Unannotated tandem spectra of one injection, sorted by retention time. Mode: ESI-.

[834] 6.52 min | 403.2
strong (>30%): 126.9 324.9 326.9 326.9

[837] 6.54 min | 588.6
strong (>30%): 126.9 252.7 336.8 424.8 426.7 427.8 428.7 506.7 508.7 588.6

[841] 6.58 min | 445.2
strong (>30%): 126.9

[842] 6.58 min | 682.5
strong (>30%): 126.9 572.6
medium (5-30%): 158.0 171.0 374.8 492.7 492.7 522.7 680.5 682.5

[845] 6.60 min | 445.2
strong (>30%): 126.9

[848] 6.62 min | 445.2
strong (>30%): 126.9 208.0

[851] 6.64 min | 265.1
strong (>30%): 265.1

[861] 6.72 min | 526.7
strong (>30%): 126.9
medium (5-30%): 274.8
weak (<5%): 333.0

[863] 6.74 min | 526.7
strong (>30%): 126.9

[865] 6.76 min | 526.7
strong (>30%): 126.9

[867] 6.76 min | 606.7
strong (>30%): 126.9
medium (5-30%): 304.9 335.1

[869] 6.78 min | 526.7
strong (>30%): 126.9
weak (<5%): 108.0 214.9 364.9

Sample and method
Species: Asparagopsis taxiformis
Instrument: Bruker timsTOF
This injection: sampling year: 2022; material: gametophyte thalli; time: Fall; site: Shikmona; chromatography: Reversed phase; Phenomenex Kinetex C18 (50 x 2.1mm,1.7um)
Study: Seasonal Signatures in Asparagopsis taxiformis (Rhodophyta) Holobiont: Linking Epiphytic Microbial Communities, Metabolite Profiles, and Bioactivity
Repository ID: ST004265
